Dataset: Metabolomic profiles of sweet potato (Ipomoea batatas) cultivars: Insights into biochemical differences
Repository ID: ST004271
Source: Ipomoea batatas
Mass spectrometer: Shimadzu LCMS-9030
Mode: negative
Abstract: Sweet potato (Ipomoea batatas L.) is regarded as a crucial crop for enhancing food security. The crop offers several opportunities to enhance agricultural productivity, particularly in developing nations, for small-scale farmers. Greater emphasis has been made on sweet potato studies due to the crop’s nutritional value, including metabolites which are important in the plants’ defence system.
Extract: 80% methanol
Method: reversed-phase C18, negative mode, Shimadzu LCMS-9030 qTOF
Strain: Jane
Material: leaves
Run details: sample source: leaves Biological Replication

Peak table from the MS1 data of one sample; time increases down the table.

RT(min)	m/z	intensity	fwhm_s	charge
2.60	293.1145	9.4e2	5	-
2.62	417.1044	1.8e3	16	-
2.66	395.0987	1.5e3	16	-
2.67	207.9310	9.0e2	5	-
2.68	485.1023	1.1e3	2	-
2.70	440.0925	1.3e3	6	-
2.70	461.0708	1.0e3	17	-
2.71	190.9280	9.6e2	6	-
2.72	112.9852	1.3e3	18	-
2.74	440.0922	1.0e3	3	-
2.77	506.0857	1.4e3	14	-
2.78	539.1090	1.5e3	17	-
2.78	440.1134	1.2e3	11	-
2.80	343.1021	2.1e3	14	-
2.80	353.1459	1.3e3	4	-
2.80	415.1253	9.2e2	8	-
2.82	485.1062	1.8e3	14	-
2.83	342.0914	3.2e3	7	-
2.83	399.0470	8.9e2	3	-
2.86	409.0756	2.7e3	7	-
2.87	353.2084	2.4e3	1	-
2.87	135.0124	1.8e3	1	-
2.87	323.9577	1.2e3	5	-
2.88	247.0220	2.3e3	5	-
2.88	412.9925	1.3e3	5	-
2.88	353.1995	2.0e3	2	-
2.88	278.9600	9.2e2	4	-
2.89	353.2688	9.4e2	1	-
2.90	577.0944	1.2e3	4	-
2.90	486.9575	8.8e2	2	-
2.91	359.0773	3.4e3	6	1
2.91	181.0398	2.4e3	7	-
2.91	353.3642	1.2e3	1	-
2.91	411.0470	2.3e3	12	-
2.91	443.0581	1.8e3	5	-
2.91	553.1189	1.3e3	10	-
2.91	134.0369	1.2e3	7	-
2.91	353.2212	3.5e3	6	-
2.91	437.0434	1.6e3	12	-
2.92	541.1173	3.4e3	8	1
2.92	717.1662	1.8e3	12	-
2.92	368.0699	1.1e3	8	-
2.92	540.1195	1.0e3	7	-
2.92	413.0447	9.8e2	4	-
2.93	707.9238	1.0e3	2	-
2.94	751.1488	2.0e3	13	-
2.94	587.0459	1.7e3	10	1
2.94	191.1390	1.8e3	2	-
2.94	353.6561	1.8e3	1	-
2.94	708.4424	1.1e3	2	-
2.95	353.6987	2.3e3	1	3
2.95	707.4851	2.0e3	2	-
2.95	707.8419	9.9e2	3	-
2.95	791.1366	9.0e2	15	-
2.95	707.5252	2.1e3	2	-
2.95	473.0405	1.8e3	28	-
2.95	708.6273	1.8e3	3	3
2.95	707.8656	9.5e2	1	-
2.95	534.1343	9.1e2	11	-
2.96	353.4158	1.5e3	3	-
2.96	178.9938	1.4e3	3	-
2.96	707.8975	1.1e3	2	-
2.97	353.0076	3.2e3	1	-
2.97	353.3635	2.2e3	7	-
2.97	708.4089	1.9e3	1	-
2.97	729.3048	1.4e3	4	-
2.97	730.3324	1.2e3	1	-
2.97	353.7646	2.0e3	3	-
2.97	707.9794	1.6e3	2	-
2.97	696.1878	1.6e3	13	-
2.97	708.9310	1.5e3	2	-
2.97	707.9401	1.4e3	3	-
2.97	353.6636	9.6e2	3	-
2.97	177.0188	9.4e2	5	-
2.98	707.4649	2.4e3	1	2
2.98	355.1796	1.2e3	22	-
2.98	353.4431	1.0e3	4	-
2.98	708.7091	9.3e2	3	-
2.98	707.6749	1.9e3	1	-
2.98	353.3682	1.7e3	3	-
2.98	192.0139	1.0e3	2	-
2.99	707.4530	2.3e3	2	-
2.99	708.5902	1.6e3	2	-
2.99	191.1487	1.5e3	7	-
2.99	353.7594	9.9e2	2	-
2.99	729.3218	3.2e3	4	-
2.99	708.4444	2.0e3	2	-
2.99	708.0676	1.8e3	4	-
2.99	707.6370	1.6e3	4	-
3.00	353.5094	2.4e3	2	-
3.00	707.7577	2.2e3	2	-
3.00	708.0031	1.2e3	2	-
3.00	353.2624	1.3e3	2	-
3.01	707.8068	1.9e3	1	-
3.01	708.4890	1.7e3	2	-
3.01	557.0939	9.3e2	10	-
3.01	707.5305	1.7e3	2	-
3.01	707.9562	1.7e3	3	-
3.01	707.6017	1.5e3	2	2
3.01	707.7937	1.7e3	2	-
3.01	353.6635	1.4e3	1	-
3.02	707.5543	1.5e3	1	-
3.02	730.2938	1.2e3	2	-
3.02	710.0627	9.0e2	3	-
3.02	708.8350	1.5e3	2	-
3.02	354.7885	1.1e3	21	-
3.02	709.5313	9.2e2	3	3
3.03	707.4718	2.6e3	2	-
3.03	353.9670	1.3e3	6	-
3.03	708.6787	1.2e3	4	-
3.03	708.4521	2.5e3	2	2
3.03	353.5997	2.5e3	3	-
3.03	708.5676	1.6e3	2	-
3.03	353.4430	1.2e3	3	-
3.03	353.2775	1.1e3	2	-
3.03	353.7597	9.0e2	5	-
3.04	533.1307	2.4e3	14	-
3.04	745.6339	1.0e3	5	-
3.04	707.8925	1.8e3	3	-
3.04	707.7696	1.7e3	4	-
3.04	708.6422	1.7e3	2	-
3.04	391.0461	1.4e3	5	-
3.04	933.1730	9.1e2	17	-
3.05	708.3963	2.9e3	2	-
3.05	707.8396	1.9e3	2	-
3.05	191.1377	2.1e3	2	-
3.05	708.5126	1.9e3	1	-
3.05	707.9821	1.6e3	2	-
3.06	353.6632	1.5e3	5	-
3.06	710.0358	1.0e3	2	-
3.06	708.1178	2.2e3	2	-
3.06	355.3063	9.3e2	6	-
3.06	708.7090	9.2e2	3	-
3.07	708.5478	1.6e3	2	-
3.07	436.0738	1.3e3	20	-
3.07	465.0763	1.1e3	14	-
3.07	707.9056	1.5e3	2	-
3.07	709.0240	2.3e3	7	-
3.07	708.4446	2.2e3	1	-
3.07	729.3049	2.2e3	16	-
3.07	389.0646	1.7e3	24	-
3.07	710.1348	9.5e2	2	-
3.07	933.1730	9.1e2	17	-
3.08	746.1416	1.7e3	22	-
3.08	355.2054	1.4e3	22	-
3.08	709.9096	9.0e2	4	-
3.09	353.6217	2.1e3	7	-
3.09	709.8391	1.0e3	2	-
3.09	354.0539	1.6e3	10	-
3.10	353.8324	1.9e3	2	-
3.10	710.0614	1.0e3	3	-
3.10	353.6632	1.5e3	5	-
3.10	747.1429	9.8e2	15	-
3.11	707.8553	2.5e3	3	-
3.11	729.3424	2.3e3	19	-
3.11	708.6787	1.4e3	6	-
3.11	709.1214	2.5e3	11	-
3.11	353.7247	2.3e3	2	-
3.11	708.6443	1.5e3	3	-
3.11	354.4837	1.5e3	23	-
3.11	354.5404	1.2e3	20	-
3.11	709.0280	3.5e3	3	-
3.11	707.7453	2.5e3	10	-
3.11	353.9888	1.6e3	18	-
3.12	708.9361	1.9e3	2	-
3.12	354.4106	1.7e3	22	-
3.12	354.2550	1.6e3	23	-
3.12	353.5781	2.4e3	17	-
3.12	391.0441	1.0e3	5	-
3.12	354.3019	2.1e3	22	-
3.12	556.5921	1.4e3	14	-
3.12	193.0604	1.3e3	19	-
3.12	922.1822	1.2e3	10	-
3.12	710.7333	1.1e3	3	-
3.12	178.9995	1.0e3	1	-
3.13	708.9572	3.1e3	2	-
3.13	707.6668	2.1e3	6	-
3.13	353.7878	2.1e3	18	-
3.13	354.4577	1.9e3	19	-
3.13	709.5307	1.5e3	8	-
3.13	354.5136	1.7e3	15	-
3.13	453.0604	1.3e3	10	-
3.13	354.6599	1.2e3	23	-
3.14	353.5261	1.9e3	7	-
3.14	354.2772	1.8e3	23	-
3.14	709.9165	1.2e3	6	2
3.14	353.8328	1.9e3	1	-
3.14	354.4330	1.7e3	19	-
3.14	354.6900	1.3e3	23	-
3.14	709.3063	2.0e3	4	-
3.14	708.6173	1.5e3	7	-
3.15	708.0783	2.5e3	7	-
3.15	708.4273	2.3e3	5	-
3.15	721.1633	1.6e3	16	1
3.15	710.1388	1.4e3	1	2
3.15	732.1731	2.1e3	17	-
3.15	709.6244	1.7e3	6	-
3.15	710.0888	1.6e3	10	2
3.15	355.2530	1.2e3	3	-
3.15	708.7070	1.2e3	8	-
3.15	709.8388	9.0e2	9	-
3.15	745.6338	8.8e2	12	-
3.15	708.1412	2.5e3	4	-
3.15	709.4506	1.8e3	7	-
3.15	707.4685	1.2e3	7	-
3.16	452.0633	3.0e3	20	-
3.16	707.9901	2.3e3	6	-
3.16	354.7466	1.3e3	23	-
3.16	355.2301	1.2e3	7	1
3.16	709.8725	1.2e3	4	-
3.16	914.1974	9.9e2	12	-
3.16	353.5965	2.6e3	7	-
3.16	353.3656	2.5e3	14	-
3.16	708.5516	2.4e3	10	-
3.16	709.4068	1.9e3	14	-
3.16	709.9946	1.3e3	15	3
3.16	353.8818	1.1e3	2	-
3.17	708.5827	2.3e3	9	-
3.17	354.3254	1.7e3	22	-
3.17	710.1224	1.6e3	2	-
3.17	707.4909	1.6e3	4	-
3.17	708.8655	3.2e3	8	2
3.17	707.8441	2.6e3	4	-
3.17	707.9398	2.5e3	8	-
3.17	354.2317	2.3e3	23	-
3.17	708.8032	2.3e3	10	-
3.17	707.5276	1.7e3	6	-
3.17	354.7199	1.3e3	14	-
3.17	354.6337	1.0e3	20	-
3.17	161.0243	9.9e2	9	-
3.17	353.3894	2.6e3	19	-
3.17	353.6573	2.4e3	4	-
3.17	353.3048	2.0e3	5	-
3.17	709.4920	1.7e3	12	-
3.17	744.6313	1.5e3	20	-
3.17	353.9664	1.5e3	5	-
3.17	710.3117	1.4e3	2	1
3.18	708.7676	2.5e3	13	2
3.18	353.7457	1.8e3	4	-
3.18	709.6625	1.4e3	8	-
3.18	352.0770	1.3e3	19	-
3.18	354.0583	1.1e3	8	-
3.18	702.1252	8.8e2	3	-
3.18	708.9027	3.4e3	8	-
3.18	707.7786	2.7e3	5	-
3.18	733.6414	1.0e3	10	-
3.18	730.3479	9.8e2	2	-
3.18	763.1059	9.3e2	18	-
3.18	356.0982	3.3e3	23	1
3.18	707.8743	2.4e3	2	-
3.18	707.6115	2.3e3	6	-
3.18	353.7661	1.9e3	13	-
3.18	709.5585	1.9e3	4	2
3.18	710.7717	1.1e3	6	-
3.18	354.5646	9.6e2	16	-
3.19	353.3306	3.1e3	20	2
3.19	354.2083	2.8e3	25	-
3.19	707.8056	2.3e3	5	2
3.19	353.9235	2.2e3	20	-
3.19	353.8139	1.6e3	21	-
3.19	443.0837	1.5e3	23	-
3.19	715.1706	1.5e3	24	-
3.19	707.0565	1.4e3	1	-
3.19	708.7369	1.3e3	6	-
3.19	710.6855	9.7e2	12	-
3.19	354.7679	9.5e2	5	-
3.19	711.1944	3.0e3	14	-
3.19	353.9450	2.3e3	10	-
3.19	707.8224	1.4e3	8	-
3.19	353.2885	1.4e3	6	-
3.19	709.9589	1.0e3	8	-
3.20	707.9635	3.1e3	9	-
3.20	707.9044	2.9e3	5	-
3.20	353.4850	2.5e3	23	-
3.20	353.6995	2.5e3	14	3
3.20	709.0537	2.5e3	14	-
3.20	707.7104	2.0e3	6	3
3.20	708.8337	2.0e3	10	-
3.20	354.3660	1.9e3	23	2
3.20	353.6219	1.8e3	6	-
3.20	191.1496	1.3e3	2	-
3.20	709.6996	1.2e3	3	-
3.20	709.9532	1.1e3	4	-
3.20	355.3064	9.6e2	8	-
3.20	353.6787	2.2e3	18	3
3.20	354.1674	1.2e3	11	-
3.20	354.8400	1.1e3	20	-
3.20	481.0009	9.5e2	24	-
3.20	385.0776	8.8e2	16	-
3.20	353.4155	2.2e3	14	-
3.20	708.9332	1.9e3	1	-
3.20	354.1859	1.7e3	20	-
3.20	354.8128	1.1e3	22	-
3.20	730.2937	9.8e2	3	-
3.21	728.1759	3.2e3	13	-
3.21	709.3333	2.9e3	2	-
3.21	354.3895	1.8e3	22	2
3.21	707.5809	1.6e3	11	-
3.21	353.8975	1.4e3	11	-
3.21	351.0724	2.9e3	24	-
3.21	353.6631	1.9e3	2	-
3.21	709.7770	1.4e3	1	-
3.21	708.6770	1.3e3	5	-
3.21	707.4523	1.2e3	4	-
3.21	354.6076	1.1e3	2	-
3.21	710.0603	9.9e2	2	-
3.21	353.9668	1.2e3	4	-
3.21	730.3258	1.2e3	9	-
3.22	659.1604	3.1e3	9	-
3.22	353.5542	2.8e3	19	-
3.22	325.0931	2.0e3	16	-
3.22	680.1396	1.6e3	10	1
3.22	709.3051	1.5e3	3	-
3.22	353.4294	1.4e3	22	-
3.22	710.0300	1.2e3	3	-
3.22	706.1730	2.6e3	15	-
3.22	191.1373	2.2e3	2	-
3.22	723.1767	9.4e2	17	-
3.23	708.4587	3.4e3	7	2
3.23	709.3298	2.9e3	4	1
3.23	707.6457	1.4e3	11	-
3.23	660.1605	1.2e3	8	-
3.23	465.0758	1.1e3	12	-
3.23	708.5125	1.3e3	1	-
3.24	749.1556	2.0e3	16	-
3.24	709.5597	9.3e2	3	-
3.24	354.3446	2.2e3	21	-
3.24	354.0538	1.4e3	2	-
3.24	709.8048	8.8e2	2	-
3.24	708.0114	2.8e3	2	-
3.25	708.0917	2.4e3	1	-
3.25	353.7607	1.6e3	2	-
3.25	353.4580	2.5e3	20	-
3.25	379.5442	9.4e2	7	-
3.26	707.6865	1.6e3	2	-
3.26	707.4328	1.5e3	3	-
3.26	708.0595	1.2e3	2	-
3.26	750.1598	9.0e2	13	-
3.27	708.4821	3.0e3	3	-
3.27	353.2776	9.7e2	3	-
3.27	353.6635	9.4e2	3	-
3.27	708.9013	1.7e3	3	-
3.27	708.6914	1.3e3	2	-
3.27	707.9661	1.5e3	2	-
3.27	707.5953	1.1e3	2	-
3.28	452.0056	2.1e3	18	-
3.28	708.9351	2.0e3	3	-
3.28	709.0846	1.6e3	2	-
3.28	707.8085	1.3e3	2	-
3.28	467.1599	1.2e3	8	-
3.28	376.0736	2.1e3	10	-
3.28	707.5509	1.2e3	2	-
3.29	707.5313	1.2e3	2	-
3.29	353.7928	1.1e3	1	-
3.29	707.4783	2.1e3	1	-
3.29	353.8287	1.7e3	2	-
3.29	484.1040	3.3e3	7	-
3.29	707.7732	2.0e3	1	-
3.29	361.0967	1.1e3	7	-
3.30	407.0076	9.9e2	20	-
3.31	453.0119	1.6e3	16	-
3.31	191.1394	1.2e3	2	-
3.31	353.7396	1.0e3	2	-
3.31	353.7053	9.8e2	1	-
3.32	353.3664	1.2e3	2	-
3.32	416.0838	1.0e3	26	-
3.32	367.1040	2.2e3	7	-
3.32	353.6496	1.6e3	1	-
3.32	353.0262	1.4e3	1	1
3.33	439.2093	2.9e3	1	-
3.33	599.1992	3.0e3	8	-
3.33	411.0469	2.9e3	10	1
3.33	391.0449	1.3e3	9	-
3.34	611.1624	1.5e3	5	-
3.34	815.1671	3.4e3	7	1
3.34	443.0581	1.9e3	10	-
3.34	449.0844	8.9e2	18	-
3.35	728.1568	2.5e3	8	-
3.35	793.1848	1.3e3	7	-
3.35	879.1854	1.1e3	5	-
3.35	462.0742	1.1e3	9	-
3.36	600.2022	1.2e3	6	-
3.36	665.1746	1.1e3	6	-
3.36	417.0819	2.0e3	6	-
3.36	753.1943	9.4e2	7	-
3.36	537.0618	9.2e2	6	-
3.36	423.0809	9.0e2	7	-
3.37	353.6737	1.2e3	4	-
3.37	353.5644	9.1e2	3	-
3.38	492.1523	2.2e3	5	1
3.38	499.1105	1.1e3	6	-
3.38	509.1303	9.8e2	7	-
3.39	353.3018	1.1e3	2	-
3.40	411.1279	1.4e3	5	-
3.40	398.1102	1.5e3	6	-
3.40	293.1244	1.1e3	8	-
3.40	695.1841	2.9e3	4	1
3.40	478.1574	1.9e3	4	-
3.41	511.1465	2.3e3	5	-
3.41	537.1997	1.1e3	5	-
